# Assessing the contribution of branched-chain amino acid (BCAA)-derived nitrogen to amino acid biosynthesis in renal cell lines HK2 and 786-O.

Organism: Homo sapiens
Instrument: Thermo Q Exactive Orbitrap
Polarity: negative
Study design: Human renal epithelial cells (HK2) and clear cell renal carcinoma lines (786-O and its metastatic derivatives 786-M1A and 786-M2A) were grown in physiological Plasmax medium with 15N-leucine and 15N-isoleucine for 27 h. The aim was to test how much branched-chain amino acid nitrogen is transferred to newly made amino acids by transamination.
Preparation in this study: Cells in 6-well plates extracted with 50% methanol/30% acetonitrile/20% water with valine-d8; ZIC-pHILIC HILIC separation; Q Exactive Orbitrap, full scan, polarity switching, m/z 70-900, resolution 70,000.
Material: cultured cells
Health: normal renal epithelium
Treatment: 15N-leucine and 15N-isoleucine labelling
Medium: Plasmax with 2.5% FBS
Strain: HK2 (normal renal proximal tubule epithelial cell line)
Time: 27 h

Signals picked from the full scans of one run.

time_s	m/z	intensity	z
790	305.567	9.2e4	-
790	236.892	6.1e4	-
791	264.942	7.9e5	-
791	367.018	3.8e5	-
791	611.144	2.7e5	1
791	96.957	1.3e5	-
791	176.926	1.3e5	-
791	252.914	1.2e5	-
791	402.010	1.2e5	-
791	234.007	7.8e4	-
791	270.925	7.2e4	-
791	350.891	6.1e4	-
793	305.068	1.3e5	-
793	272.914	1.1e5	-
793	348.902	9.2e4	-
793	543.934	8.9e4	-
793	368.014	8.7e4	-
794	116.928	5.5e5	-
794	266.900	3.3e5	-
794	264.951	2.6e5	-
794	261.072	2.1e5	-
794	334.957	1.1e5	-
794	352.967	9.6e4	-
795	105.936	6.1e5	-
795	527.954	6.1e5	1
795	247.056	3.3e5	1
795	244.952	2.2e5	-
795	324.918	2.0e5	-
795	322.929	1.1e5	-
795	603.964	1.0e5	1
795	229.046	8.1e4	-
796	263.475	2.1e5	2
796	246.061	1.3e5	-
796	127.897	1.2e5	-
796	248.054	1.1e5	-
796	625.945	9.5e4	-
796	96.979	9.1e4	-
796	545.967	6.4e4	-
796	334.839	6.3e4	-
796	113.024	6.2e4	-
798	118.951	4.4e5	-
798	275.871	2.1e5	-
798	134.894	1.3e5	-
798	427.018	1.2e5	-
798	226.941	8.0e4	-
798	94.030	7.9e4	-
798	174.040	5.9e4	-
799	114.056	2.5e5	-
799	125.900	2.1e5	-
799	94.993	1.2e5	-
799	158.925	7.2e4	-
799	353.849	6.9e4	-
799	346.055	5.8e4	-
799	195.991	5.8e4	-
800	274.056	1.0e5	-
801	133.014	1.0e6	-
801	129.092	5.5e5	-
801	312.890	1.4e5	1
801	96.979	1.0e5	-
801	221.149	7.8e4	-
801	212.834	7.4e4	-
801	335.101	6.9e4	-
803	352.849	3.8e5	-
803	89.024	2.5e5	-
803	330.901	1.3e5	-
803	228.920	9.9e4	-
803	527.972	9.1e4	-
803	276.869	7.4e4	-
804	103.999	6.0e5	-
804	96.966	1.0e5	-
804	254.875	8.1e4	-
805	430.826	8.0e4	-
806	121.029	7.8e5	-
806	116.928	7.8e5	-
806	154.965	6.7e5	-
806	275.017	7.9e4	-
806	256.236	6.3e4	-
808	93.019	1.2e5	-
808	358.869	1.1e5	-
808	380.850	7.9e4	-
808	264.473	5.6e4	-
808	179.056	5.6e4	-
809	191.027	3.2e5	-
809	94.993	2.0e5	-
809	125.900	1.7e5	-
809	175.024	9.7e4	-
809	290.967	7.6e4	-
810	262.056	2.9e5	1
810	263.053	6.1e4	-
813	198.954	8.5e4	-
813	219.186	8.4e4	-
813	478.827	7.7e4	-
813	273.942	6.8e4	-
814	87.008	2.8e5	-
814	147.029	2.4e5	-
814	76.970	2.0e5	-
814	604.068	1.7e5	-
814	184.954	1.1e5	-
814	293.996	9.0e4	-
815	121.029	7.7e5	-
815	123.902	5.9e5	-
815	96.977	2.0e5	-
815	158.126	1.5e5	-
815	290.944	1.2e5	-
815	294.867	9.0e4	-
817	190.990	2.1e5	-
817	192.919	1.6e5	-
817	205.034	1.2e5	-
817	191.090	9.0e4	-
817	149.060	6.3e4	-
817	199.133	6.1e4	-
818	169.065	1.1e5	-
818	92.025	8.7e4	-
818	527.972	8.5e4	-
819	105.936	6.1e5	-
819	260.892	1.4e5	-
819	194.082	7.8e4	-
819	190.944	6.8e4	-
819	190.985	5.6e4	-
820	190.993	2.4e5	-
820	78.919	1.5e5	-
820	191.050	1.3e5	-
822	129.092	6.1e5	-
822	294.993	2.5e5	-
822	191.044	2.1e5	-
822	117.928	1.4e5	-
822	212.834	8.8e4	-
822	191.039	8.5e4	-
822	191.003	7.7e4	-
823	191.010	4.9e5	-
824	304.078	1.2e5	-
824	178.844	6.0e4	-
825	153.066	8.2e5	-
825	147.030	2.4e5	-
825	87.008	2.2e5	-
825	125.900	2.0e5	-
825	115.920	6.6e4	-
827	154.998	1.1e5	-
827	372.970	9.8e4	-
828	129.092	5.7e5	-
828	251.961	9.1e4	-
828	131.035	7.2e4	-
828	191.000	6.8e4	-
829	121.029	7.6e5	-
829	172.957	6.6e5	-
829	174.012	7.8e4	-
829	256.236	5.9e4	-
830	84.009	7.1e5	-
830	76.970	1.9e5	-
830	484.964	7.7e4	-
832	422.087	3.4e5	1
832	85.029	2.9e5	-
832	80.917	2.0e5	-
832	135.056	1.1e5	-
832	188.092	6.9e4	-
832	240.143	6.8e4	-
833	103.999	4.8e5	-
833	248.023	4.3e5	1
833	204.033	2.1e5	-
833	442.016	7.4e4	-
833	219.185	7.4e4	-
834	107.934	3.3e5	-
834	143.915	2.7e5	-
834	94.993	2.2e5	-
834	80.965	1.7e5	-
834	98.967	1.4e5	-
835	133.014	9.2e5	-
835	125.900	2.1e5	-
835	504.928	2.0e5	-
835	300.884	9.0e4	-
835	134.894	7.9e4	-
835	126.056	5.6e4	-
837	129.092	5.9e5	-
837	483.959	2.5e5	-
837	78.919	1.7e5	-
837	161.045	7.2e4	-
837	120.045	6.7e4	-
838	172.957	9.5e5	-
838	103.999	4.5e5	-
838	99.926	1.4e5	-
839	402.994	1.4e5	-
839	505.929	5.9e4	-
839	504.944	5.7e4	-
840	123.902	5.5e5	-
840	125.900	1.9e5	-
840	157.050	6.0e4	-
842	330.861	8.7e4	-
843	579.026	5.4e5	1
843	78.919	1.9e5	-
844	101.024	2.4e5	-
844	254.881	2.3e5	-
844	117.928	2.0e5	-
844	76.970	2.0e5	-
844	125.900	1.6e5	-
844	194.896	5.9e4	-
844	96.973	5.8e4	-
846	140.919	1.8e5	-
846	332.859	9.9e4	-
846	219.164	9.6e4	-
846	96.966	6.7e4	-
847	273.882	3.3e5	1
847	350.860	2.2e5	-
847	252.883	2.1e5	-
847	96.977	1.9e5	-
847	99.926	1.2e5	-
847	270.888	8.5e4	-
849	157.123	9.7e5	-
851	123.902	4.2e5	-
851	117.928	2.2e5	-
851	151.040	1.3e5	-
852	80.917	2.3e5	-
852	238.127	1.2e5	-
853	94.993	2.6e5	-
853	159.066	6.2e4	-
855	144.975	4.1e5	-
855	89.024	2.2e5	-
855	96.960	2.0e5	-
856	129.092	6.0e5	-
856	95.980	3.1e5	-
856	99.926	1.2e5	-
856	219.166	9.8e4	-
857	105.936	6.7e5	-
857	107.934	3.0e5	-
857	163.061	8.3e4	-
857	194.896	5.8e4	-
859	118.918	1.5e5	-
860	131.082	1.6e5	-
860	99.926	1.2e5	-
860	316.849	6.4e4	-
864	157.123	9.2e5	-
865	105.936	5.5e5	-
865	125.900	1.1e5	-
868	481.976	3.5e5	-
868	382.821	6.0e4	-
869	76.970	1.8e5	-
870	157.123	1.0e6	-
870	78.959	4.6e5	-
870	196.910	1.1e5	-
871	338.988	2.2e5	-
871	118.927	9.1e4	-
873	146.965	3.7e5	-
874	125.900	1.3e5	-
874	99.926	1.3e5	-
875	258.891	1.2e5	-
877	96.978	2.0e5	-
877	78.919	1.9e5	-
877	209.009	1.6e5	-
877	137.035	5.7e4	-
878	117.928	3.2e5	-
878	76.970	2.0e5	-
879	235.953	4.0e5	-
879	216.051	1.8e5	-
881	321.058	9.4e5	1
881	313.930	2.6e5	-
881	303.048	2.4e5	1
881	240.051	1.7e5	-
881	159.527	1.6e5	2
881	274.880	1.5e5	-
881	110.024	1.0e5	-
881	351.859	7.3e4	-
882	196.903	3.3e5	-
882	342.044	2.6e5	-
882	80.917	2.3e5	-
883	192.911	3.9e5	-
883	170.082	6.2e4	-
885	125.900	1.5e5	-
885	132.923	7.3e4	-
886	157.123	9.6e5	-
886	105.936	5.6e5	-
886	114.934	1.5e5	-
886	194.897	7.0e4	-
889	144.975	4.2e5	-
889	102.056	2.4e5	-
890	156.943	4.8e5	-
890	123.902	4.0e5	-
890	94.993	3.6e5	-
890	117.928	3.3e5	-
890	103.999	2.5e5	-
893	78.959	3.9e5	-
893	96.960	1.3e5	-
894	96.985	6.2e4	-
895	80.012	2.0e5	-
895	122.967	1.3e5	-
896	115.040	2.3e5	-
898	146.965	4.7e5	-
899	156.943	5.3e5	-
899	95.980	3.1e5	-
899	102.056	2.6e5	-
899	96.978	1.7e5	-
899	125.900	1.3e5	-
900	84.009	6.5e5	-
900	485.198	7.3e4	-
902	157.123	9.4e5	-
902	78.959	3.2e5	-
904	94.993	4.1e5	-
904	252.485	6.0e4	-
906	156.943	5.5e5	-
906	98.024	2.5e5	-
907	239.139	4.5e5	-
907	125.900	1.5e5	-
908	105.936	5.5e5	-
908	80.917	2.3e5	-
908	521.982	1.6e5	-
908	155.946	5.6e4	-
910	123.902	3.8e5	-
911	157.123	9.0e5	-
911	154.947	5.2e5	-
911	232.924	3.6e5	-
911	173.957	2.8e5	-
911	103.999	2.3e5	-
911	125.900	1.7e5	-
912	174.954	1.9e5	-
914	145.098	1.0e6	1
914	76.970	2.1e5	-
914	281.150	1.3e5	-
914	230.075	6.8e4	-
915	164.035	1.8e5	-
916	84.009	6.4e5	-
919	233.924	5.9e4	-
920	127.040	7.3e4	-
921	85.029	2.1e5	-
921	153.071	6.4e4	-
923	102.056	2.6e5	-
923	89.024	2.3e5	-
924	157.123	9.4e5	-
925	105.936	7.2e5	-
925	98.024	2.5e5	-
925	125.900	1.8e5	-
925	129.055	1.8e5	-
925	99.926	1.3e5	-
926	94.993	4.6e5	-
928	96.977	2.4e5	-
929	98.024	2.6e5	-
929	85.029	2.4e5	-
930	280.873	1.0e5	-
934	157.123	9.4e5	-
934	156.943	6.0e5	-
934	145.123	1.8e5	-
934	99.926	1.1e5	-
934	126.905	8.1e4	-
935	134.047	1.7e5	-
937	80.917	2.5e5	-
937	76.970	2.4e5	-
937	140.919	1.8e5	-
937	154.037	6.4e4	-
938	134.894	1.3e5	-
938	346.844	1.0e5	-
938	219.186	8.0e4	-
941	96.977	2.0e5	-
944	103.999	3.7e5	-
944	95.980	3.4e5	-
944	96.960	1.1e5	-
947	121.029	7.0e5	-
947	452.808	6.3e4	-
948	157.123	9.4e5	-
948	281.248	6.8e4	-
950	145.123	1.9e5	-
950	142.917	1.8e5	-
952	78.919	1.9e5	-
954	93.001	2.6e5	-
955	115.040	2.4e5	-
955	99.926	1.2e5	-
956	94.993	5.7e5	-
956	129.092	5.5e5	-
956	78.919	2.1e5	-
959	80.917	2.3e5	-
959	134.047	1.7e5	-
960	76.970	2.3e5	-
961	156.943	6.7e5	-
963	94.993	5.8e5	-
964	144.975	5.5e5	-
966	78.959	1.9e5	-
966	169.098	1.3e5	-
968	156.943	7.5e5	-
969	84.009	6.3e5	-
970	157.123	9.4e5	-
970	105.936	7.6e5	-
970	123.902	5.1e5	-
973	256.890	8.1e4	-
974	94.993	6.2e5	-
978	99.926	1.1e5	-
981	125.900	1.8e5	-
982	84.009	6.1e5	-
985	388.833	6.3e4	-
991	84.009	6.8e5	-
991	85.029	2.3e5	-
991	117.928	2.1e5	-
999	117.928	2.3e5	-
1000	94.993	7.6e5	-
1000	76.970	2.1e5	-
1001	91.040	8.3e4	-
1002	172.970	8.7e4	-
1005	157.123	9.6e5	-
1005	129.092	5.9e5	-
1005	190.918	6.7e4	-
1008	156.943	8.6e5	-
1008	146.965	7.3e5	-
1008	125.900	1.8e5	-
1008	341.868	7.4e4	-
1008	164.939	7.2e4	-
